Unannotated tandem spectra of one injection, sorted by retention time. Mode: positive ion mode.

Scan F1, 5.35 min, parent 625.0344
331.9524 2
393.9689 4
413.9755 3
415.9718 2
455.9844 3
475.9912 3
477.9883 6
540.0048 14
541.0067 3
558.0161 4
622.0283 100
623.0305 33

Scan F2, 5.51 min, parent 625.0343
331.9529 2
393.9691 3
413.9750 2
415.9710 3
455.9859 3
475.9910 3
477.9868 6
540.0037 13
541.0061 3
558.0144 5
622.0281 100
623.0306 34

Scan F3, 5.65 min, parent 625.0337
331.9516 3
393.9698 4
413.9763 3
415.9714 2
455.9855 3
475.9924 4
477.9878 7
540.0050 15
541.0090 4
558.0152 5
622.0284 100
623.0308 38

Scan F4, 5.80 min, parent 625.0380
331.9508 2
393.9689 4
413.9751 2
415.9702 3
455.9857 3
475.9912 3
477.9877 5
540.0045 12
541.0076 3
558.0150 4
622.0284 100
623.0304 32

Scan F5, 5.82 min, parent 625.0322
331.9532 3
393.9689 4
413.9754 2
415.9726 3
455.9840 3
475.9911 3
477.9886 6
540.0038 14
541.0059 4
558.0144 5
622.0286 100
623.0308 33

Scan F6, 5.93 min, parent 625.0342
331.9519 2
393.9689 4
413.9759 2
415.9730 2
455.9864 3
475.9919 3
477.9878 7
540.0058 13
541.0063 4
558.0153 5
622.0286 100
623.0309 34

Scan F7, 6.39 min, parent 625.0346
331.9527 2
393.9693 3
413.9760 2
415.9714 2
455.9869 3
475.9926 3
477.9889 5
540.0056 12
541.0084 4
558.0148 4
622.0282 100
623.0307 35

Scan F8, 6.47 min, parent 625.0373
331.9525 3
393.9698 4
415.9709 2
455.9859 3
475.9912 4
477.9879 5
540.0048 12
541.0062 3
558.0148 4
622.0280 100
623.0302 35

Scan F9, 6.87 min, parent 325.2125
97.0994 8
103.0543 10
133.1281 13
170.9927 8
197.9981 8
202.1649 9
211.1627 10
215.8866 8
224.1167 9
260.2401 10
263.2469 9
285.1673 8
323.1966 11
325.2120 100

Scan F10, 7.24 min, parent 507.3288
133.0936 11
139.0782 9
142.0616 10
163.9067 11
196.1284 13
206.1323 9
211.1464 9
271.0569 12
285.9296 12
301.1421 16
313.2026 10
323.1748 9
323.3285 12
507.3272 100

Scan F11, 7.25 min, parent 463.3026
72.0145 6
95.0866 9
112.0525 7
135.9268 5
145.1007 6
153.0205 6
186.0857 10
213.1110 6
323.1605 10
343.2228 6
345.2426 14
346.2565 7
382.7915 7
463.3013 100

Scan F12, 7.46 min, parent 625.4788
327.2296 6
331.9528 3
393.9713 5
415.9726 2
455.9849 6
475.9919 4
477.9893 5
540.0026 17
541.0073 5
541.9998 2
558.0130 5
559.0168 2
622.0278 100
623.0306 45

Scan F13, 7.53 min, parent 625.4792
321.2376 3
327.2292 10
328.2330 3
393.9718 4
413.9747 3
455.9846 4
475.9924 4
477.9885 8
540.0058 12
541.0078 6
558.0174 4
559.0179 3
622.0287 100
623.0308 49

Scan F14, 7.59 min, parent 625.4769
327.2279 12
331.9524 3
393.9703 4
413.9764 2
415.9732 3
455.9864 5
475.9903 4
477.9881 7
478.9852 3
540.0038 15
541.0064 7
558.0137 5
622.0281 100
623.0305 53

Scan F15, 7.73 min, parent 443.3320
104.0089 11
125.0329 12
146.9455 15
148.9304 13
151.1485 12
163.0731 11
164.0875 12
184.8893 15
254.2180 12
325.1182 12
326.1656 11
338.0100 13
373.3683 14
443.3305 100

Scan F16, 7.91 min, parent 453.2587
89.0564 6
93.0699 7
154.0506 8
172.1251 7
173.0939 7
186.0396 6
228.2748 6
284.8146 6
337.1733 7
338.2106 8
407.2306 6
409.2186 7
413.2576 6
453.2579 100

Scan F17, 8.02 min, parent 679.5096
305.2437 20
306.2466 3
327.2233 3
349.2314 4
349.2707 7
350.2723 5
351.2494 100
352.2522 27
353.2599 5
355.2156 2
378.3305 3
677.4675 2

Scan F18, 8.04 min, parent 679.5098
305.2451 16
306.2489 3
349.2673 4
350.2694 2
351.2502 100
352.2535 26
353.2545 4

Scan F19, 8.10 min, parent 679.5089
305.2433 13
306.2474 2
349.2354 2
349.2696 2
350.2278 2
350.2684 2
351.2497 100
352.2538 22
353.2605 11

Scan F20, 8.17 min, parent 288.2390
105.0703 83
109.1007 71
119.0887 71
145.1019 56
163.1124 100
173.1308 94
176.1515 56
185.1351 58
189.1625 63
191.1435 85
269.2260 84
270.2358 55
286.2229 73
288.2401 65

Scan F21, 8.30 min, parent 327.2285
85.1020 13
95.0826 12
97.0738 10
110.1063 11
111.1181 10
114.0560 12
114.0879 10
124.0943 14
125.0950 12
209.1339 11
230.8286 11
267.2251 10
325.2128 16
327.2291 100

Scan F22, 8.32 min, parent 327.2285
96.0913 8
103.0724 11
144.0514 12
150.0287 10
153.0678 8
160.1217 9
178.0798 8
189.1104 9
191.1771 9
249.1314 10
271.1713 8
303.2832 9
325.2150 9
327.2281 100

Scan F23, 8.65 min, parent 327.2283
59.9665 10
86.0969 10
89.0582 12
107.0807 12
110.1145 10
118.1012 10
127.1104 10
135.1177 10
152.0782 9
177.1392 10
185.0917 9
195.1216 11
223.1323 9
327.2304 100

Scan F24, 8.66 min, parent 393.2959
115.9638 3
116.9709 5
149.0227 100
150.0261 17
151.0285 7
153.0209 6
167.0348 9
174.9859 4
184.9837 6
189.0058 7
193.1525 3
232.8683 4
303.2234 6
393.2926 8

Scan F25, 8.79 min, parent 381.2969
83.0878 41
96.0892 45
97.1031 42
114.0922 47
135.1157 49
149.1345 48
163.1490 100
177.1668 51
214.2495 84
215.2562 42
219.2054 41
303.3032 55
338.3429 81
381.2940 70

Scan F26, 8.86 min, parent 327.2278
137.1332 8
149.0223 8
163.1581 11
169.1622 8
201.1624 8
204.1533 9
229.2186 8
247.2400 9
251.9092 8
284.2891 12
309.2263 9
309.2696 8
310.1896 8
327.2276 100

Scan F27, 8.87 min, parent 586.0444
76.9631 13
128.0782 14
140.0782 12
171.1041 15
287.2449 13
301.1394 39
322.2316 13
344.1508 14
359.1191 13
475.9801 40
493.9868 17
558.0139 100
559.0145 20
586.0411 35

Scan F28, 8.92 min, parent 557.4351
126.0795 7
133.1071 6
157.1225 8
175.0765 13
229.1524 7
273.2207 7
274.2797 6
284.8480 6
301.1422 9
317.9925 7
327.2271 7
349.2288 8
417.3973 7
557.4341 100

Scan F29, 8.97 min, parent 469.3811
89.0601 8
95.0864 6
140.0786 5
149.0927 6
184.8835 6
233.1249 5
240.9080 6
282.0902 6
287.1711 12
313.1935 7
422.8321 6
446.8373 6
466.5307 7
469.3832 100

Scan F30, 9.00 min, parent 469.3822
107.0470 4
137.1343 3
198.0004 4
246.0784 4
276.1195 4
279.1367 3
315.2336 3
325.2056 3
367.8089 3
376.1811 3
398.1954 3
466.3572 3
466.5381 3
469.3848 100

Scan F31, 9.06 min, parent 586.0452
89.0619 12
293.2011 10
327.2318 11
347.2884 11
349.9643 17
367.1071 11
393.9749 14
413.9737 18
455.9824 13
475.9950 11
476.0057 16
558.0156 100
559.0208 17
586.0435 59

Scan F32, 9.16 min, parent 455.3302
113.0962 10
127.1081 10
130.0857 11
149.1373 10
187.0907 8
325.7841 9
332.0567 9
356.2954 10
378.3467 9
393.7296 14
412.7761 8
414.3161 10
453.4707 9
455.3318 100

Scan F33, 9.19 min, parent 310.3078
98.9866 8
121.1053 13
126.0972 12
128.1073 11
142.1275 9
165.0892 11
165.1300 9
181.1028 9
196.8607 11
197.1201 9
256.2560 9
265.1555 14
269.1483 9
310.3104 100

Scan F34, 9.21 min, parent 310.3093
102.0937 24
104.0735 17
117.1096 18
142.1346 15
143.0508 18
149.0148 15
153.1216 16
164.8778 18
168.8707 29
169.1061 20
177.1575 18
200.8633 15
214.8637 15
310.3090 100

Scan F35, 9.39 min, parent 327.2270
79.0537 10
103.0802 10
117.0916 9
119.0862 12
130.0788 10
135.1154 10
147.1161 16
157.0698 9
221.1145 10
240.1615 12
256.2685 14
284.2938 22
325.2147 13
327.2256 100

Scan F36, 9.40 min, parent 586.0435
191.9524 8
206.1259 8
225.9287 7
324.9843 8
393.9753 10
413.9780 9
455.9817 20
475.9874 20
494.0081 7
495.9920 10
530.1580 8
558.0112 100
559.0135 23
586.0475 39

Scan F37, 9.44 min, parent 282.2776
93.0672 67
95.0880 76
122.0331 45
135.0865 47
143.0794 55
149.0231 100
157.0998 60
173.1291 73
177.1244 48
185.1348 57
199.1123 74
201.1267 67
223.2033 46
247.2332 55

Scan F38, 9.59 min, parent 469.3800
97.1029 10
101.0719 8
123.1182 10
135.0748 10
164.0807 9
165.0951 9
191.1078 9
217.1569 14
221.8895 9
232.1919 9
352.0717 8
425.1397 9
466.5325 20
469.3821 100

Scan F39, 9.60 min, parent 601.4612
95.0882 3
162.9025 2
165.1044 2
177.0993 2
261.1313 2
281.1125 2
307.1334 2
315.2825 2
327.2268 2
362.3274 2
377.9058 2
451.3269 2
558.0274 4
601.4623 100

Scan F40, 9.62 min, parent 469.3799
100.0752 6
109.0976 5
137.1341 5
159.0766 8
161.1037 6
164.0804 5
165.0910 12
175.1156 5
191.1848 5
233.1198 7
375.2289 5
430.3767 6
451.4367 5
469.3818 100

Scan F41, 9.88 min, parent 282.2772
109.1012 100
115.9626 50
119.0881 73
131.0817 46
143.0870 55
147.1121 60
149.0229 76
150.0295 82
185.0914 49
195.1103 78
201.1288 49
210.1233 71
213.1607 60
236.0821 50

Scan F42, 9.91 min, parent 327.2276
109.1009 12
111.0850 12
124.1184 12
133.1003 12
143.1055 12
149.0924 12
159.1167 11
186.1612 13
212.8057 14
257.2687 12
267.1627 18
284.2926 19
325.2102 36
327.2268 100

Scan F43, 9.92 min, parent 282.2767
81.0725 54
103.0526 55
105.0708 100
109.1092 50
142.0793 86
143.0823 78
157.0997 54
171.0761 49
171.1143 76
185.1319 75
210.1282 65
213.1270 67
251.1428 50
267.2161 73

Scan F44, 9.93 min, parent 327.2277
97.0638 7
97.1030 7
107.0880 7
112.1174 7
114.0912 13
117.9563 7
126.9669 7
195.0964 7
239.9121 7
269.2253 8
284.3029 8
298.1911 7
325.2087 10
327.2276 100

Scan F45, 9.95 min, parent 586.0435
93.0728 10
175.0117 10
285.9470 10
329.9542 11
373.9655 11
391.9694 13
393.9705 11
413.9794 14
455.9830 21
475.9953 13
558.0097 100
559.0179 22
559.0687 10
586.0442 47

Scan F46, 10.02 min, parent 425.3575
95.0860 11
100.9540 11
133.0472 16
139.9980 12
141.0890 9
168.0572 11
179.9996 9
268.1414 9
277.1307 10
310.8265 10
321.2181 10
353.2811 11
422.3117 18
425.3581 100

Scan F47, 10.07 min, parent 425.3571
95.0842 10
98.1025 10
114.1003 11
149.0447 20
151.0575 11
153.0232 14
153.0871 10
200.0335 10
200.2019 15
213.1277 12
252.1516 10
317.2126 10
337.1578 13
425.3575 100

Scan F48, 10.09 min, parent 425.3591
85.0670 12
95.0863 19
109.1009 19
111.0487 13
113.1342 11
116.9826 13
129.0178 11
130.0630 11
164.9844 12
189.0116 15
213.2177 11
225.0572 13
409.3101 12
425.3552 100

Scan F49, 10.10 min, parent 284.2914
93.0715 91
105.0706 63
116.1020 57
133.1022 71
143.0869 61
145.1055 69
149.1299 88
155.0807 68
157.1020 100
161.1301 65
187.1474 85
213.1648 96
229.1890 77
284.2907 82

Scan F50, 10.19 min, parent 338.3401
81.0714 29
95.0882 23
102.0929 44
105.0674 23
111.0822 27
121.1018 36
128.1095 24
135.1161 24
215.1755 24
229.1219 23
270.2843 24
284.2938 31
336.3184 28
338.3389 100

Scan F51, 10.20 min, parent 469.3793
109.1062 7
113.0264 7
137.1295 7
147.0896 7
151.1492 6
160.0358 5
164.0931 7
197.1564 6
287.1785 10
427.3704 6
430.3746 10
466.5403 8
467.5551 10
469.3838 100

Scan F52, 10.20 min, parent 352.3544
86.0973 6
97.0619 4
129.0652 4
143.0850 5
147.1184 4
151.0136 5
157.1346 4
183.0796 5
201.1593 5
207.1060 4
239.2015 5
284.2949 6
350.3348 5
352.3552 100

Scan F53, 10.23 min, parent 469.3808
98.0532 6
105.0308 7
158.1579 10
165.0903 16
170.0966 8
171.0078 7
193.1054 7
267.2148 7
315.2756 7
329.1726 11
333.2857 7
426.3828 7
430.3726 13
469.3822 100

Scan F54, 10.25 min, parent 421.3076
105.0736 6
107.0840 9
135.1189 6
135.9751 6
139.1152 6
149.0248 11
185.0105 8
189.0089 6
253.1211 7
309.1827 16
365.2466 21
366.2459 10
419.3166 7
421.3071 100

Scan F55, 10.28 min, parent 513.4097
121.0988 8
124.0897 8
190.9030 12
196.1196 8
283.2576 12
284.2643 9
318.7867 18
381.7986 12
399.8073 8
426.7853 12
448.4436 10
469.3748 12
511.3712 9
513.4089 100

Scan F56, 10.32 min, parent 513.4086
180.7794 8
223.1085 7
226.1382 7
284.2644 9
287.1707 15
309.8145 11
319.7990 9
349.2360 7
381.7981 11
427.7921 7
451.2473 12
469.3783 14
470.3750 11
513.4113 100

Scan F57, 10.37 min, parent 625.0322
289.9412 2
331.9522 3
393.9705 4
413.9750 3
415.9699 3
455.9840 3
475.9915 3
477.9872 5
540.0046 14
541.0063 3
558.0136 5
622.0276 100
623.0297 35

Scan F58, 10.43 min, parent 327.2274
81.0690 8
105.0349 9
115.9631 11
191.1438 9
215.8880 11
217.8842 9
227.1407 7
233.9006 8
243.8843 10
245.8773 8
261.8946 9
265.2560 8
325.2134 10
327.2280 100

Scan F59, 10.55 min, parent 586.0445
80.9527 14
89.0619 17
107.0861 16
171.0977 14
175.0105 23
245.9434 17
282.2904 15
283.1093 15
330.2447 21
433.9765 16
455.9943 17
475.9827 24
558.0197 100
586.0452 65

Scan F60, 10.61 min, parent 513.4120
80.9474 9
109.0678 11
121.1054 15
131.0352 10
178.0584 11
190.9021 11
256.2614 23
272.2489 13
336.7989 12
343.2153 18
425.3701 10
470.3779 16
511.4001 10
513.4097 100

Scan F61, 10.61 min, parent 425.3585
85.0671 10
160.9980 17
170.9918 14
172.9893 10
175.0124 12
176.9841 13
178.9996 12
181.0508 12
183.0458 10
185.0114 12
189.0044 10
203.0160 15
359.2076 13
425.3572 100

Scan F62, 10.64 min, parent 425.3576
98.9701 8
116.9732 13
134.9897 8
160.9896 8
167.0330 12
170.9970 11
171.0325 8
184.9872 12
187.0045 10
189.0042 8
199.0224 11
201.0159 8
343.1927 9
425.3582 100

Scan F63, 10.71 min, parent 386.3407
84.0418 7
100.0751 7
174.9872 7
177.1235 7
247.0696 6
259.8775 6
273.0369 6
283.2033 6
296.3344 7
304.0348 7
338.3447 6
370.3105 7
372.3207 7
386.3415 100

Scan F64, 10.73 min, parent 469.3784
95.0903 5
173.9815 5
181.0059 6
182.9966 5
185.0138 7
189.0060 6
193.0615 5
214.0723 4
287.1767 15
310.1373 5
315.1572 6
337.1671 5
339.1795 6
469.3825 100

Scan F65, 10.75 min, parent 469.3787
95.0865 7
118.9756 5
167.1056 5
170.9943 7
175.0121 9
185.0037 9
199.0004 6
199.0258 5
212.2470 5
213.0541 5
229.0924 6
287.1718 27
451.4318 5
469.3824 100

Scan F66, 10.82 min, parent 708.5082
439.1998 18
495.2655 75
496.2669 28
551.3265 100
552.3287 24
553.3401 8
607.3892 74
608.3952 35
609.3981 6
610.4066 5
663.4529 62
664.4554 26
665.4517 11
705.4681 9

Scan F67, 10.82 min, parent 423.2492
116.9713 56
128.9729 60
146.9827 60
170.9959 77
173.0100 83
174.9913 100
176.9838 79
184.9851 92
185.0098 85
187.0261 65
352.6819 66
354.1794 51
359.2086 56
421.3079 52

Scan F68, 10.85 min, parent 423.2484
169.0275 58
169.0518 53
170.9955 100
173.0102 78
174.9915 83
176.9848 50
184.9847 62
185.0097 48
186.9813 41
189.0037 75
203.0205 41
227.0607 38
352.6727 38
421.2370 50

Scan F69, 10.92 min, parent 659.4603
133.0856 7
193.0450 4
213.1544 5
333.1631 6
419.2509 6
439.2006 14
467.1480 4
491.2766 9
495.2639 26
496.2638 5
551.3279 15
551.3724 4
607.3898 9
659.4631 100

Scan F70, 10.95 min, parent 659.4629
276.1927 14
291.2225 15
291.2533 14
327.2334 14
355.1754 14
384.1344 13
419.2492 26
439.1987 32
495.2633 76
551.3261 66
607.3922 35
656.9640 16
657.5196 25
659.4667 100

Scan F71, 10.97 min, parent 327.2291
115.9639 15
116.9715 15
192.8719 28
202.8678 16
210.8851 26
215.8887 41
217.8877 18
233.9000 15
235.9012 14
238.8758 15
243.8817 24
261.8936 18
325.2139 14
327.2290 100

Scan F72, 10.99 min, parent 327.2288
115.9629 17
192.8751 30
202.8671 16
210.8849 25
215.8888 51
217.8841 34
220.8685 40
228.8935 21
233.9006 33
235.8955 29
243.8840 19
245.8803 25
263.8896 15
327.2278 100

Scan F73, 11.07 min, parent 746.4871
247.2041 15
439.2029 14
495.2637 93
495.3526 15
496.2690 14
497.2726 15
551.3273 100
552.3264 45
607.3911 95
608.3895 39
609.3870 25
663.4543 67
664.4528 37
709.3974 14

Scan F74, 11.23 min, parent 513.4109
102.0920 12
109.0472 10
167.1057 10
171.0004 9
177.0072 9
219.0834 10
264.9523 10
293.2051 12
329.0796 10
343.2231 13
359.8621 10
413.8156 10
427.1559 10
513.4127 100

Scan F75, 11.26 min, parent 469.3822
153.0264 7
160.9781 7
185.0109 7
187.0072 10
189.0042 10
197.0593 9
203.0230 7
237.0918 7
241.0799 7
247.0593 7
339.1887 11
343.2043 8
395.2150 8
469.3841 100

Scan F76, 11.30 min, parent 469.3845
134.9979 7
147.0129 9
167.0400 7
181.0498 9
187.0007 6
199.0247 9
227.0473 7
284.1275 6
339.2296 7
341.1801 7
357.1870 7
467.1955 8
467.5307 6
469.3845 100

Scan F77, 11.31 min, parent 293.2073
91.0559 5
98.9611 6
105.0698 6
115.9644 100
117.9595 49
119.9541 12
133.9756 16
163.1162 9
211.9478 9
229.9561 11
231.1762 5
231.9498 9
240.8899 6
249.2132 5

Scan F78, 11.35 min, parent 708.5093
337.1720 7
383.1321 9
439.2020 27
495.2643 77
496.2700 14
551.3293 100
552.3287 38
553.3349 13
607.3890 79
608.3913 39
609.3922 11
663.4505 61
664.4571 36
665.4578 10

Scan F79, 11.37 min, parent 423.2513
153.0257 47
158.9932 31
167.0377 52
170.9953 33
173.0112 73
174.9920 100
175.9950 31
184.9845 41
185.0109 47
189.0066 47
199.0231 61
203.0241 31
341.1954 50
352.6779 32

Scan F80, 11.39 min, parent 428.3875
141.9930 8
143.0025 8
160.9978 9
170.9952 11
183.0373 8
185.0105 10
187.0068 8
197.9170 8
258.1952 8
267.1067 14
315.1518 8
425.4080 9
426.3678 20
428.3878 100

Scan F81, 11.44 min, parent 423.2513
118.9674 46
153.0225 37
158.9951 46
170.9942 95
173.0070 40
174.9902 58
184.9883 36
185.0118 62
186.9748 37
189.0076 100
203.0229 55
321.1469 46
353.1856 41
421.2417 37

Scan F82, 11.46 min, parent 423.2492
130.9985 56
158.9951 63
167.0364 82
170.9928 89
173.0100 71
174.9913 83
181.0497 58
185.0097 71
187.0317 61
189.0072 100
199.0266 58
341.1987 85
352.6805 69
359.2083 69

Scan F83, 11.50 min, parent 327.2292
115.9648 33
116.9716 17
192.8704 17
202.8672 17
210.8841 15
215.8884 28
217.8850 16
233.9025 23
235.8934 26
238.8788 33
243.8840 20
245.8784 13
325.2141 19
327.2294 100

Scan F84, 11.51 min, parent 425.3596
145.0155 23
155.0344 22
170.9956 28
174.9898 42
176.9910 23
183.0471 25
184.9853 22
185.0081 39
189.0040 35
190.9976 22
197.0121 22
199.0285 31
353.6757 24
425.3588 100

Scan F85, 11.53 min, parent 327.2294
116.9705 19
192.8739 22
210.8841 19
215.8896 36
220.8693 20
228.8961 19
233.8993 26
235.8939 18
238.8811 21
243.8857 23
245.8796 25
261.8925 25
325.2108 27
327.2285 100

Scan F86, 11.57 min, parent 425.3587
116.9707 19
152.9972 16
155.0057 14
158.9953 26
160.9914 19
167.0356 16
170.9957 19
172.9961 15
184.9845 28
185.0079 21
191.0017 18
197.0688 15
199.0199 17
425.3586 100

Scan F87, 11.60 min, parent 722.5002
95.0886 7
240.2826 6
311.2905 6
333.2650 7
495.2622 14
551.3237 17
552.3236 10
607.3966 13
663.4536 23
664.4522 8
665.4614 11
685.4336 100
720.4990 12
720.5647 8

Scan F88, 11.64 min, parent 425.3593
116.9737 18
118.9824 17
144.9918 18
170.9937 52
172.9910 25
173.0122 18
174.9907 26
184.9852 18
185.0124 25
186.9785 19
187.0055 40
190.0112 27
199.0021 19
425.3600 100

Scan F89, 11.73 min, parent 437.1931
90.9783 20
141.0212 22
145.0195 19
158.9971 18
160.9894 24
185.0111 27
187.0111 18
189.0064 31
198.9991 27
205.0154 18
307.1278 18
355.1764 18
373.2234 20
437.1939 100

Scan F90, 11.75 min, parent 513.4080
201.8655 8
210.0493 7
227.1024 7
256.2538 10
257.0690 7
301.9593 8
327.2302 8
345.1998 12
413.1745 7
444.8169 7
453.1339 7
494.5008 8
511.4087 8
513.4109 100

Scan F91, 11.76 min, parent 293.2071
115.9645 74
117.9589 100
119.9527 13
121.9560 8
133.9739 25
135.9223 8
135.9720 18
143.0015 9
165.1463 8
209.9485 11
211.9477 23
229.9558 24
236.8717 8
247.9742 8

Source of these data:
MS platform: maXis
Run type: blank
Data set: Cave Bacteria Metabolic Profiling
Tags: Cave Bacteria
Repository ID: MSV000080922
